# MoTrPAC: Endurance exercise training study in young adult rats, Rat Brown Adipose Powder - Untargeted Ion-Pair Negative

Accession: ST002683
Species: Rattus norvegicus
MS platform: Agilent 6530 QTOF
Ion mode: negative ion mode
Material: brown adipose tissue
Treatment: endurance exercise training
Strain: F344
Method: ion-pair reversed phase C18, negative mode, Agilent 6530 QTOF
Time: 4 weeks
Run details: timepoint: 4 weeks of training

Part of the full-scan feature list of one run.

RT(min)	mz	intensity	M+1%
5.95	790.655	6.9e3	-
5.95	737.743	5.7e3	-
5.95	637.771	3.3e3	-
5.95	986.608	2.4e3	-
5.97	586.856	7.5e3	-
5.97	446.822	6.9e3	-
5.97	544.798	5.2e3	-
5.97	285.024	5.0e3	-
5.97	101.026	4.8e3	-
5.97	684.834	2.9e3	-
5.97	608.836	2.7e3	-
5.97	635.775	2.6e3	-
5.97	242.035	2.4e3	-
5.98	428.849	7.3e3	-
5.98	618.163	6.5e3	-
5.98	716.140	5.8e3	-
5.98	510.860	5.4e3	-
5.98	1023.980	5.0e3	-
5.98	590.098	3.4e3	-
5.98	448.817	3.3e3	-
5.98	1079.944	3.2e3	-
5.98	642.775	3.1e3	-
5.98	1057.894	2.5e3	-
5.98	966.004	2.4e3	-
5.98	642.127	2.3e3	-
5.98	546.795	2.3e3	-
6.00	728.796	6.5e3	-
6.00	762.733	5.1e3	-
6.00	322.827	3.4e3	-
6.00	836.100	3.2e3	-
6.00	860.710	3.1e3	-
6.00	319.828	2.3e3	-
6.02	630.819	1.3e4	-
6.02	842.737	7.1e3	-
6.02	388.066	5.3e3	-
6.02	664.756	3.1e3	-
6.02	800.003	2.9e3	-
6.03	646.784	6.8e3	-
6.03	750.777	5.2e3	-
6.03	864.719	4.8e3	-
6.03	962.695	4.6e3	-
6.03	848.753	3.3e3	-
6.03	882.693	2.9e3	-
6.03	956.680	2.7e3	-
6.03	290.088	2.5e3	-
6.05	456.012	9.4e3	34
6.05	137.892	8.6e3	-
6.05	434.864	7.7e3	-
6.05	652.800	4.3e3	-
6.05	336.888	4.0e3	-
6.05	766.742	4.0e3	-
6.05	611.145	3.4e3	33
6.05	198.918	3.3e3	-
6.07	132.901	1.0e4	-
6.07	548.808	3.9e3	-
6.07	155.866	3.5e3	-
6.07	450.831	2.4e3	-
6.12	72.944	5.8e3	-
6.13	99.926	3.7e3	-
6.15	399.949	9.4e3	40
6.17	70.947	9.3e3	-
6.17	153.869	4.2e3	-
6.18	403.944	2.4e3	-
6.22	476.959	6.4e3	-
6.22	574.935	3.6e3	-
6.22	436.944	3.4e3	35
6.22	596.918	3.2e3	-
6.22	485.102	2.9e3	24
6.22	694.894	2.5e3	-
6.23	736.987	4.2e3	-
6.23	856.947	3.4e3	-
6.23	878.932	2.6e3	-
6.25	1181.052	3.5e3	-
6.25	1012.985	2.7e3	30
6.27	899.041	4.8e3	-
6.27	592.976	3.2e3	-
6.27	598.994	3.0e3	-
6.27	1039.111	2.9e3	-
6.27	1019.000	2.9e3	34
6.27	1034.966	2.6e3	-
6.28	358.948	1.1e4	22
6.28	96.970	1.0e4	-
6.28	1083.075	9.4e3	33
6.28	823.046	8.8e3	20
6.28	817.032	8.1e3	22
6.28	915.007	5.9e3	24
6.28	316.981	4.9e3	-
6.28	1077.061	4.7e3	20
6.28	654.978	4.1e3	-
6.28	525.073	4.0e3	-
6.28	1175.035	3.5e3	-
6.28	199.002	3.1e3	-
6.28	943.004	2.9e3	22
6.28	1099.044	2.7e3	30
6.28	1197.017	2.6e3	47
6.30	921.023	9.5e3	28
6.30	378.982	8.1e3	-
6.30	758.970	5.7e3	-
6.30	660.993	5.5e3	17
6.30	341.025	5.0e3	-
